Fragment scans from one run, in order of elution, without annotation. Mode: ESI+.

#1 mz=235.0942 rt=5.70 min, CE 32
|m/z (Th)|rel_int|
|:---|:---|
|72.9365|7|
|84.9599|9|
|189.0448|7|
|202.9850|5|
|203.0310|6|
|204.9867|6|
|207.0520|5|
|220.9059|6|
|220.9829|15|
|235.0949|100|

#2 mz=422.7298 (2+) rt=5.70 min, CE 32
|m/z (Th)|rel_int|
|:---|:---|
|62.4132|13|
|70.0651|37|
|72.0810|100|
|84.0446|17|
|84.0807|14|
|86.0964|22|
|110.0713|40|
|120.0806|37|
|127.0872|13|
|129.1025|15|
|159.0484|28|
|171.1499|36|
|177.0598|16|
|186.1246|33|
|261.0645|19|
|335.0944|22|
|405.2902|16|
|532.2689|19|
|631.3374|21|
|647.3034|29|

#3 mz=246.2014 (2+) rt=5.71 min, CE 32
|m/z (Th)|rel_int|
|:---|:---|
|58.0654|28|
|83.0858|7|
|84.0806|28|
|85.0285|48|
|98.0964|10|
|112.1122|46|
|129.1043|11|
|136.0760|8|
|168.9237|8|
|183.9123|76|
|185.9277|10|
|187.0968|18|
|187.6442|59|
|188.1456|10|
|196.1586|15|
|199.9432|21|
|201.9231|16|
|203.9398|14|
|209.1592|10|
|213.9590|29|
|217.9540|32|
|231.9709|16|
|237.6883|100|
|238.1911|25|
|246.2037|31|
|263.1736|9|
|363.2641|26|
|434.3341|8|

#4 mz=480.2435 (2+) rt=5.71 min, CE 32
|m/z (Th)|rel_int|
|:---|:---|
|70.0653|4|
|72.0809|45|
|87.0554|4|
|88.0394|11|
|112.0866|3|
|127.0868|13|
|141.1024|18|
|169.0974|19|
|186.1239|100|
|187.1084|7|
|214.1186|31|
|215.1003|5|
|239.1507|8|
|241.1300|4|
|259.0927|4|
|313.1878|4|
|403.2301|3|
|416.1752|5|
|433.2042|4|
|532.2734|40|
|533.2784|7|
|647.3005|16|
|648.3002|4|
|746.3690|31|
|747.3710|9|

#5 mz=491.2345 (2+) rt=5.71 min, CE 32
|m/z (Th)|rel_int|
|:---|:---|
|70.0652|1|
|72.0808|6|
|84.0810|2|
|112.1122|3|
|127.0876|1|
|129.1385|2|
|141.1025|1|
|169.0983|2|
|186.1238|10|
|214.1186|4|
|239.1505|3|
|274.1870|2|
|353.1895|1|
|362.1909|2|
|363.2646|2|
|378.2135|2|
|403.2323|2|
|417.7103|1|
|418.1996|1|
|426.7130|11|
|427.2176|3|
|450.1982|4|
|482.7236|4|
|483.2183|2|
|491.2365|100|
|532.2716|6|
|533.2750|1|
|959.4818|2|

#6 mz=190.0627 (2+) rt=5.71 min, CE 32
|m/z (Th)|rel_int|
|:---|:---|
|53.6919|18|
|72.9374|28|
|84.9596|45|
|90.9468|33|
|91.0545|95|
|100.0391|42|
|101.0589|34|
|102.0557|18|
|105.9350|25|
|118.0650|20|
|118.9547|18|
|125.9611|23|
|130.3469|21|
|143.9718|55|
|144.0649|58|
|144.1028|25|
|144.9583|34|
|161.9799|25|
|162.0554|100|
|162.9680|26|
|175.9631|32|
|203.0342|44|
|219.1849|19|
|242.8109|18|

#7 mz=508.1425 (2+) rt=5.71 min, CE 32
|m/z (Th)|rel_int|
|:---|:---|
|72.0809|55|
|84.0445|14|
|86.0960|13|
|110.0711|12|
|112.0874|9|
|127.0863|13|
|129.1014|9|
|141.1018|16|
|169.0974|13|
|186.1240|58|
|187.1255|14|
|214.1181|21|
|369.6562|13|
|410.1485|10|
|412.1526|10|
|433.2036|27|
|434.1938|29|
|434.6786|20|
|456.1947|17|
|484.1374|13|
|498.6964|22|
|499.1946|19|
|508.1408|100|
|532.2686|11|
|582.2045|13|
|801.2889|9|
|993.2964|21|
|994.2806|9|

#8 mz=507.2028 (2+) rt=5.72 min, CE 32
|m/z (Th)|rel_int|
|:---|:---|
|72.0809|61|
|87.0550|10|
|102.0542|10|
|112.0880|14|
|127.0870|21|
|141.1024|21|
|169.0968|18|
|185.1045|13|
|186.1241|83|
|214.1190|30|
|239.1497|9|
|369.1572|31|
|369.6501|14|
|410.1488|14|
|425.1317|10|
|433.2024|37|
|433.6756|41|
|434.1814|19|
|442.6826|13|
|455.1973|62|
|455.6971|29|
|482.1369|19|
|498.1967|29|
|498.6906|17|
|507.2020|100|
|581.1992|25|
|701.2161|14|
|800.2806|12|

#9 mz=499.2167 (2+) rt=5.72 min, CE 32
|m/z (Th)|rel_int|
|:---|:---|
|70.0649|6|
|72.0810|12|
|86.0962|6|
|110.0715|5|
|185.1032|4|
|186.1241|13|
|214.1196|7|
|331.1545|5|
|331.6451|12|
|332.1518|4|
|340.1580|47|
|340.6587|14|
|351.1325|9|
|352.6551|7|
|361.1685|42|
|361.6682|13|
|370.1775|13|
|377.1495|5|
|394.1734|6|
|425.6936|10|
|426.1881|7|
|434.6951|22|
|435.1964|9|
|490.2134|14|
|490.7071|16|
|491.2035|4|
|499.2170|100|
|537.2277|5|

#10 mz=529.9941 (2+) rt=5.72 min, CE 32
|m/z (Th)|rel_int|
|:---|:---|
|74.0600|45|
|84.0443|45|
|84.0808|29|
|86.0966|100|
|87.0553|10|
|101.0712|15|
|102.0547|12|
|110.0718|57|
|116.0705|43|
|119.0816|11|
|129.1027|47|
|130.0501|40|
|136.0763|20|
|143.0814|12|
|147.0767|37|
|161.0922|28|
|171.0762|9|
|173.1288|21|
|185.1647|13|
|189.0863|20|
|203.1029|11|
|209.0979|9|
|226.1206|11|
|231.0958|12|
|468.7481|19|
|524.2271|14|
|524.5743|10|
|635.2584|10|

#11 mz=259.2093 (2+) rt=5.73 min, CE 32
|m/z (Th)|rel_int|
|:---|:---|
|58.0654|21|
|70.0656|3|
|72.0815|3|
|81.0697|5|
|84.0808|25|
|85.0286|4|
|98.0966|10|
|112.1119|33|
|136.9058|3|
|164.9006|7|
|183.9133|5|
|202.9132|6|
|213.1627|10|
|218.8691|10|
|219.1623|4|
|222.1681|5|
|227.9375|5|
|241.6908|5|
|244.9260|5|
|250.6961|100|
|251.1978|25|
|259.2111|68|
|302.8044|4|
|317.2108|3|
|389.2803|21|
|390.2809|5|
|431.5593|4|
|460.3554|7|

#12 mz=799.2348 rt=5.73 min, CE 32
|m/z (Th)|rel_int|
|:---|:---|
|84.0805|2|
|86.0968|2|
|110.0718|4|
|129.1021|3|
|140.1670|2|
|535.0909|2|
|799.2347|100|

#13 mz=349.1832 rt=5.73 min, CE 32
|m/z (Th)|rel_int|
|:---|:---|
|259.0776|1|
|349.1836|100|

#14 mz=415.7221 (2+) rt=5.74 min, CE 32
|m/z (Th)|rel_int|
|:---|:---|
|70.0654|5|
|72.0809|55|
|87.0555|5|
|88.0398|16|
|115.0873|4|
|127.0868|16|
|129.1384|9|
|136.0615|15|
|141.1024|22|
|162.0415|10|
|169.0972|20|
|186.1240|100|
|187.1089|7|
|214.1187|24|
|239.1528|9|
|274.1869|19|
|281.1026|7|
|282.1022|6|
|283.1042|14|
|287.1369|11|
|304.1633|5|
|341.2208|4|
|398.6974|8|
|403.2299|51|
|404.2329|6|
|518.2598|18|
|617.3278|30|
|618.3301|6|

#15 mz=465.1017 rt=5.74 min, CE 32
|m/z (Th)|rel_int|
|:---|:---|
|385.1444|100|
|465.0992|3|

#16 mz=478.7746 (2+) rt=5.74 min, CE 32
|m/z (Th)|rel_int|
|:---|:---|
|72.0808|6|
|84.0443|6|
|84.0810|36|
|86.0964|6|
|102.0549|8|
|110.0715|9|
|129.1023|51|
|130.0511|3|
|130.0852|9|
|140.0709|4|
|147.0765|2|
|147.1128|11|
|186.1241|5|
|204.1350|15|
|216.3599|3|
|240.1367|6|
|275.1714|13|
|308.2135|3|
|320.7296|2|
|374.2407|3|
|469.7672|4|
|470.2526|3|
|478.7741|100|
|487.3185|3|
|565.2953|4|
|583.3065|4|
|609.3393|3|
|903.0934|2|

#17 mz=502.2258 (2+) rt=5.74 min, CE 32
|m/z (Th)|rel_int|
|:---|:---|
|72.0809|100|
|74.0602|6|
|84.0446|43|
|84.0809|13|
|86.0966|78|
|101.0712|18|
|102.0552|28|
|110.0716|28|
|129.1024|16|
|130.0502|18|
|140.0707|13|
|147.0766|17|
|171.1498|7|
|185.0921|8|
|185.1651|41|
|203.1020|8|
|213.0878|7|
|213.1599|13|
|215.1393|7|
|231.0975|9|
|532.9460|11|
|533.2771|7|
|565.9872|10|
|566.2936|10|
|570.3015|10|
|570.5514|11|
|570.7982|6|
|603.6655|6|

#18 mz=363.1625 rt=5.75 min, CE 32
|m/z (Th)|rel_int|
|:---|:---|
|57.9134|5|
|202.1552|6|
|272.3265|7|
|305.1556|16|
|363.1619|100|

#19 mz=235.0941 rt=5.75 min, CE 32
|m/z (Th)|rel_int|
|:---|:---|
|136.0606|6|
|163.0286|7|
|179.1078|5|
|220.9836|6|
|235.0958|100|

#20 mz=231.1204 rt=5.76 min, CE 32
|m/z (Th)|rel_int|
|:---|:---|
|84.9597|14|
|112.1114|8|
|113.9657|6|
|136.9053|14|
|144.9975|9|
|171.0130|7|
|183.9123|17|
|188.9244|15|
|192.9089|8|
|198.9826|9|
|203.0149|6|
|216.1836|7|
|217.0282|23|
|217.9562|7|
|231.1203|100|

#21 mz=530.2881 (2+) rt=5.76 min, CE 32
|m/z (Th)|rel_int|
|:---|:---|
|74.0601|21|
|84.0447|21|
|84.0808|18|
|86.0965|22|
|101.0712|14|
|102.0549|17|
|110.0720|9|
|129.1025|52|
|130.0504|15|
|140.0707|29|
|147.0768|29|
|168.0655|18|
|185.0916|14|
|203.1029|100|
|209.0928|16|
|215.1397|17|
|226.1189|30|
|231.0977|87|
|243.1412|34|
|275.1722|23|
|342.2088|11|
|360.1408|35|
|389.2163|20|
|473.2278|14|
|488.2830|30|
|587.3501|23|
|700.4363|13|
|829.4762|21|

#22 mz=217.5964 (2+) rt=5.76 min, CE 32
|m/z (Th)|rel_int|
|:---|:---|
|70.0649|6|
|70.9573|6|
|72.9365|7|
|84.9589|11|
|99.0805|53|
|100.1117|19|
|110.0718|20|
|112.1125|8|
|120.0813|34|
|126.9850|6|
|129.1384|7|
|144.9980|14|
|145.0491|7|
|160.9170|16|
|171.0130|7|
|174.9331|25|
|175.9045|8|
|183.9136|6|
|185.0065|21|
|186.9691|51|
|187.9759|7|
|188.9499|9|
|189.0239|36|
|189.9933|8|
|202.9641|100|
|203.0162|49|
|204.9450|9|
|287.1180|7|

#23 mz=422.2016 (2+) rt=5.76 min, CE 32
|m/z (Th)|rel_int|
|:---|:---|
|70.0295|21|
|70.0652|100|
|72.0803|16|
|84.0806|17|
|110.0714|17|
|229.1537|41|
|616.2428|22|

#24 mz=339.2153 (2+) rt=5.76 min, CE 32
|m/z (Th)|rel_int|
|:---|:---|
|77.4972|14|
|84.0811|84|
|110.0706|53|
|112.1117|24|
|130.0867|16|
|156.0762|54|
|183.5965|16|
|196.1453|27|
|257.1929|23|
|265.1900|29|
|279.1906|76|
|279.6906|23|
|287.6978|20|
|330.7323|15|
|339.2163|100|

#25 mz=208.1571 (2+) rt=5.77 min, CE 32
|m/z (Th)|rel_int|
|:---|:---|
|71.9290|10|
|72.9370|28|
|89.9394|12|
|90.9475|29|
|102.9468|18|
|103.0552|10|
|104.9634|14|
|107.9505|14|
|112.1121|32|
|129.1392|53|
|131.9517|13|
|132.9947|10|
|157.9658|35|
|175.9769|23|
|176.9831|22|
|179.9550|11|
|185.0964|100|
|193.9744|14|
|203.2217|15|
|277.1382|11|

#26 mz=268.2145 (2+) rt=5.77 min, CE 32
|m/z (Th)|rel_int|
|:---|:---|
|54.8176|20|
|58.0653|38|
|84.0806|45|
|98.0960|27|
|112.1122|100|
|126.4183|18|
|200.6506|19|
|209.6568|61|
|210.1609|28|
|218.1704|79|
|250.6970|28|
|253.8815|30|
|259.2087|25|
|259.7030|97|
|268.2133|68|
|516.5851|20|

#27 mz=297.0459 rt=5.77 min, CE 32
|m/z (Th)|rel_int|
|:---|:---|
|73.0469|24|
|91.0568|10|
|225.0420|12|
|248.9909|5|
|251.0069|3|
|265.0208|34|
|266.9943|28|
|281.0513|78|
|283.0306|100|
|285.0466|8|
|297.0461|71|

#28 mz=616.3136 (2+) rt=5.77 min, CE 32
|m/z (Th)|rel_int|
|:---|:---|
|86.0966|72|
|101.0716|24|
|102.0551|28|
|110.0716|100|
|129.1020|95|
|130.0505|39|
|135.6763|10|
|140.0710|25|
|147.0772|35|
|185.0926|16|
|185.1644|22|
|209.0927|15|
|212.1052|14|
|352.9225|9|
|420.8287|11|
|597.5477|14|
|602.2894|18|
|606.5789|14|
|606.8005|33|
|607.0321|13|
|607.2859|15|
|611.5411|17|
|612.3088|12|

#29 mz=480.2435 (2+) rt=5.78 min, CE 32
|m/z (Th)|rel_int|
|:---|:---|
|70.0655|11|
|72.0807|71|
|74.0597|11|
|75.2106|9|
|84.0447|27|
|84.0807|17|
|86.0963|32|
|88.0398|14|
|102.0551|14|
|110.0716|93|
|110.5585|8|
|127.0869|22|
|129.1019|41|
|141.1029|16|
|156.0770|28|
|169.0982|18|
|171.1460|10|
|186.1240|100|
|200.6327|9|
|214.1190|28|
|302.8066|11|
|334.1441|9|
|434.2702|54|
|471.2618|10|
|532.2711|34|
|647.3147|20|
|746.3605|42|
|747.3679|23|

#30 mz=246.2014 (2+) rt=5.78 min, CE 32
|m/z (Th)|rel_int|
|:---|:---|
|58.0655|23|
|70.0652|5|
|84.0809|23|
|85.0285|34|
|98.0960|6|
|112.1121|33|
|129.1052|7|
|138.6244|5|
|168.9261|5|
|183.9120|46|
|185.9273|6|
|186.1582|5|
|187.0965|11|
|187.6441|23|
|196.1578|6|
|199.9422|13|
|201.9237|11|
|203.9386|8|
|209.1595|11|
|213.9584|19|
|217.9533|22|
|231.9692|11|
|237.6884|100|
|238.1891|26|
|246.2029|28|
|363.2634|26|
|364.2690|6|
|434.3365|6|

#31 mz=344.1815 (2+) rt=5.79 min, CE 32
|m/z (Th)|rel_int|
|:---|:---|
|74.0601|20|
|84.0444|13|
|86.0965|22|
|96.5682|10|
|102.0541|19|
|116.0709|8|
|120.0655|100|
|129.0659|12|
|197.1294|51|
|218.3739|10|
|297.8792|15|
|302.8013|15|
|326.1731|15|
|406.3373|9|

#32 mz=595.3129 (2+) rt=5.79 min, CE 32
|m/z (Th)|rel_int|
|:---|:---|
|84.0444|52|
|84.0806|27|
|86.0965|100|
|101.0711|26|
|102.0554|28|
|110.0716|27|
|129.1021|41|
|130.0506|20|
|140.0707|24|
|147.0777|14|
|184.1096|13|
|185.0932|14|
|185.1648|89|
|203.1035|13|
|213.0877|14|
|213.1604|30|
|226.1188|13|
|231.0976|22|
|241.0836|12|
|259.0909|16|
|698.3539|16|
|698.6781|12|
|704.6783|14|
|705.0125|12|
|710.6819|25|
|711.0135|19|
|716.3470|13|
|716.6900|13|

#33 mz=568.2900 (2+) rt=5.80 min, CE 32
|m/z (Th)|rel_int|
|:---|:---|
|84.0443|48|
|84.0808|47|
|86.0965|100|
|87.0555|14|
|101.0709|24|
|102.0552|27|
|110.0716|10|
|129.1024|48|
|140.0717|9|
|185.0926|9|
|185.1649|67|
|209.0923|10|
|213.1594|18|
|226.1195|17|
|231.0977|12|
|367.1420|12|
|395.1325|18|
|397.1389|9|
|470.1750|9|
|542.0000|9|
|556.7708|14|
|556.9983|18|
|557.2780|19|
|557.5231|11|
|563.7677|10|
|581.1997|10|
|652.3458|20|
|652.8510|14|

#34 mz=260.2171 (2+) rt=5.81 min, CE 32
|m/z (Th)|rel_int|
|:---|:---|
|58.0652|26|
|71.9671|5|
|72.9360|6|
|84.0808|24|
|86.0968|6|
|98.0960|6|
|100.7138|6|
|112.1120|38|
|129.1390|5|
|132.1026|10|
|183.9126|16|
|185.9250|7|
|186.9409|5|
|201.9239|8|
|203.9381|6|
|213.9605|12|
|223.1747|8|
|227.9388|18|
|251.1977|19|
|251.7038|100|
|252.2082|25|
|260.2188|87|
|374.2762|5|
|391.2964|24|
|392.2968|6|
|461.3501|6|
|462.3690|13|
|462.5111|5|

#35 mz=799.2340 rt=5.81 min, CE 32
|m/z (Th)|rel_int|
|:---|:---|
|70.0656|2|
|72.0813|2|
|84.0446|3|
|84.0805|2|
|86.0966|5|
|110.0709|5|
|129.1034|4|
|302.7765|2|
|799.2323|100|

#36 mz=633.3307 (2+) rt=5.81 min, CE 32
|m/z (Th)|rel_int|
|:---|:---|
|102.0551|19|
|129.1023|38|
|133.0611|12|
|140.0701|7|
|167.0814|6|
|184.1083|20|
|185.1645|7|
|194.0931|7|
|212.1029|15|
|213.0867|7|
|226.1190|12|
|241.0819|9|
|259.0924|9|
|470.1875|12|
|471.1735|9|
|583.2755|11|
|589.3155|8|
|589.6452|9|
|608.8257|9|
|621.9813|6|
|627.3247|9|
|627.6516|30|
|627.9837|30|
|628.3142|11|
|633.3260|100|
|658.3583|10|
|714.9045|6|
|883.9596|6|

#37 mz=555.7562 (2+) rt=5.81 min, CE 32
|m/z (Th)|rel_int|
|:---|:---|
|84.0445|40|
|84.0808|27|
|86.0965|100|
|87.1003|10|
|101.0711|24|
|102.0551|27|
|129.1024|35|
|131.1182|10|
|140.0704|22|
|185.0899|10|
|185.1651|79|
|186.1687|17|
|203.1035|14|
|213.1596|22|
|226.1190|13|
|231.0975|17|
|259.0929|12|
|625.9985|10|
|626.3267|19|
|652.8417|11|
|657.0098|12|
|657.3322|19|
|662.6720|22|
|663.0051|61|
|663.3365|59|
|663.6681|22|
|669.0081|17|
|702.3790|12|

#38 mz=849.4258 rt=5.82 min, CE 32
|m/z (Th)|rel_int|
|:---|:---|
|72.0811|81|
|84.0452|65|
|84.0816|46|
|86.0966|100|
|101.0712|61|
|110.0719|58|
|129.1044|37|
|148.8443|39|
|185.1664|44|
|302.7546|56|
|453.9242|39|
|679.5007|45|

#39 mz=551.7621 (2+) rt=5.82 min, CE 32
|m/z (Th)|rel_int|
|:---|:---|
|84.0445|35|
|84.0809|34|
|86.0965|100|
|87.0550|14|
|101.0707|24|
|102.0552|14|
|110.0713|9|
|129.1025|45|
|133.0602|17|
|140.0718|11|
|185.0930|8|
|185.1649|69|
|213.1606|22|
|226.1198|10|
|231.0983|7|
|528.2550|9|
|529.7465|7|
|540.7601|17|
|541.0112|15|
|541.2588|11|
|543.7709|19|
|544.0211|17|
|544.2705|12|
|621.6144|7|
|642.2905|11|
|647.9641|8|
|665.3035|8|
|702.3223|7|

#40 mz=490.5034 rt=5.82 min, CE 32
|m/z (Th)|rel_int|
|:---|:---|
|68.0468|34|
|84.0811|100|
|86.0963|72|
|110.0711|66|
|112.1125|36|
|129.1023|84|
|415.6719|45|

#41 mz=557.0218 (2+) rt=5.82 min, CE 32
|m/z (Th)|rel_int|
|:---|:---|
|84.0444|37|
|84.0807|37|
|86.0965|100|
|87.0551|11|
|101.0711|18|
|102.0550|19|
|110.0717|13|
|129.1024|49|
|133.0617|14|
|142.0874|9|
|185.1645|45|
|209.0939|9|
|213.1599|11|
|226.1187|10|
|367.1464|10|
|369.1476|10|
|534.7933|20|
|535.2750|11|
|545.2548|25|
|545.5039|14|
|545.7570|10|
|546.2427|9|
|551.9800|7|
|553.2436|10|
|649.9592|8|
|650.2717|8|
|664.6683|11|
|735.3355|7|

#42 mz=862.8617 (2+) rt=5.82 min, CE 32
|m/z (Th)|rel_int|
|:---|:---|
|129.1024|6|
|187.0718|2|
|195.0823|3|
|216.0981|3|
|217.0810|3|
|256.1443|5|
|273.1195|2|
|284.1389|2|
|306.1184|2|
|338.1357|2|
|439.1573|2|
|633.2820|6|
|661.2729|5|
|692.3145|2|
|718.2908|2|
|742.8241|4|
|763.3638|4|
|810.3410|2|
|810.8407|2|
|847.3408|4|
|853.8518|3|
|854.3592|3|
|862.8528|100|
|878.3727|2|
|962.3677|6|
|963.3670|2|
|1033.4150|4|
|1064.4556|4|

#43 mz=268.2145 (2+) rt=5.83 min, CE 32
|m/z (Th)|rel_int|
|:---|:---|
|53.6589|13|
|58.0654|29|
|60.0211|10|
|70.0658|13|
|81.0698|14|
|84.0807|49|
|98.0963|15|
|112.1119|89|
|117.8184|12|
|129.1389|44|
|131.6168|11|
|140.1066|13|
|147.6310|16|
|156.1441|59|
|203.2223|18|
|209.6570|40|
|218.1694|50|
|218.6739|14|
|250.6946|38|
|253.8834|13|
|259.2072|23|
|259.7042|84|
|260.2016|19|
|268.2137|100|
|472.0379|11|

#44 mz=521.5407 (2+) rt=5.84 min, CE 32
|m/z (Th)|rel_int|
|:---|:---|
|84.0443|57|
|84.0808|76|
|86.0964|81|
|101.0711|33|
|110.0714|96|
|120.0812|34|
|129.1029|100|
|130.0497|26|
|147.0769|32|
|159.0473|20|
|185.1679|25|
|215.7894|26|
|302.7724|30|
|312.6853|20|
|495.4924|19|

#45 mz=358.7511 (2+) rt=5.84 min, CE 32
|m/z (Th)|rel_int|
|:---|:---|
|58.0653|12|
|84.0807|16|
|98.6588|6|
|107.1560|6|
|112.1119|31|
|113.1159|6|
|116.0708|27|
|129.1387|7|
|215.1393|7|
|215.8103|8|
|303.6979|15|
|312.7069|17|
|313.2063|7|
|321.7117|6|
|350.2401|19|
|350.7383|8|
|358.7513|100|
|400.3332|5|
|588.3691|15|

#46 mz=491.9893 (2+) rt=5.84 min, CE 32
|m/z (Th)|rel_int|
|:---|:---|
|70.0655|20|
|72.0811|16|
|84.0441|32|
|84.0808|75|
|86.0961|50|
|98.0966|26|
|102.0554|16|
|110.0712|40|
|112.1125|100|
|113.1161|16|
|129.1034|32|
|129.1391|62|
|131.0859|13|
|162.6324|15|
|163.9111|14|
|166.8861|13|
|217.1083|17|
|246.0798|15|
|278.8596|15|
|302.8044|15|
|320.2233|17|
|346.2404|18|
|363.2685|35|
|417.3093|22|
|481.2288|17|
|487.9866|19|
|622.2496|15|
|884.0443|16|

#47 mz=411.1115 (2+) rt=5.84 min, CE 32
|m/z (Th)|rel_int|
|:---|:---|
|72.0808|44|
|84.0447|38|
|84.0808|100|
|86.0966|52|
|110.0711|46|
|129.1026|73|
|136.0747|23|
|198.5686|22|
|223.8555|23|
|408.0105|48|
|411.1072|84|
|785.3217|28|
|799.2222|41|

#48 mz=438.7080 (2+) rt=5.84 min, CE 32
|m/z (Th)|rel_int|
|:---|:---|
|61.0772|14|
|64.9031|17|
|72.0808|100|
|84.0443|35|
|84.0809|47|
|86.0964|74|
|102.0547|20|
|110.0717|67|
|129.1033|42|
|185.1646|40|
|201.1238|28|
|302.8093|17|
|551.8061|23|

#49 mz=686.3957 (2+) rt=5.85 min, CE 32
|m/z (Th)|rel_int|
|:---|:---|
|101.0711|38|
|110.0718|59|
|129.1028|92|
|130.0507|35|
|147.0768|38|
|185.1651|69|
|213.1604|16|
|261.0627|42|
|302.7802|15|
|335.0970|47|
|493.1404|18|
|604.3008|15|
|610.3058|31|
|642.9747|16|
|643.9954|100|
|644.3303|67|
|672.0118|22|
|672.3417|20|
|680.0081|15|
|680.6755|64|
|680.9969|56|
|681.3223|18|
|932.4754|20|
|954.4827|32|
|954.9427|18|
|1009.5427|16|
|1018.5324|51|
|1019.0424|27|

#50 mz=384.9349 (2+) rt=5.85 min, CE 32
|m/z (Th)|rel_int|
|:---|:---|
|69.0701|13|
|70.0651|6|
|72.0809|11|
|84.0808|18|
|86.0963|42|
|110.0716|100|
|129.1372|11|
|130.0663|8|
|137.5488|6|
|138.0659|7|
|141.2880|6|
|164.1162|6|
|180.2649|6|
|209.1390|19|
|237.1331|10|
|253.0966|9|
|289.9444|7|
|302.7864|6|
|334.1517|19|
|352.1617|14|
|479.2213|8|
|536.7482|13|

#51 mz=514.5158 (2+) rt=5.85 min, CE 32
|m/z (Th)|rel_int|
|:---|:---|
|72.0809|100|
|84.0445|38|
|84.0809|62|
|86.0965|78|
|101.0710|17|
|102.0549|15|
|110.0714|14|
|129.1024|38|
|130.0863|12|
|185.1650|31|
|248.1607|15|
|291.1342|17|
|355.6547|20|
|369.6528|27|
|370.1545|10|
|454.1981|10|
|509.2629|11|
|509.5127|18|
|509.7617|17|
|514.5170|30|
|551.8027|17|
|552.3045|10|
|565.2360|10|
|601.3373|10|
|602.3057|16|
|602.6283|16|
|608.2942|10|
|614.3041|11|

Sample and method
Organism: Homo sapiens
Instrument: Thermo Q Exactive HF-X Orbitrap
Study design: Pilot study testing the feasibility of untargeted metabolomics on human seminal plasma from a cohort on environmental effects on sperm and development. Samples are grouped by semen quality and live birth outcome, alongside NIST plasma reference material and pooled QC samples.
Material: seminal plasma
Birth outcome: Not-live birth
Clinical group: low semen quality
Sample: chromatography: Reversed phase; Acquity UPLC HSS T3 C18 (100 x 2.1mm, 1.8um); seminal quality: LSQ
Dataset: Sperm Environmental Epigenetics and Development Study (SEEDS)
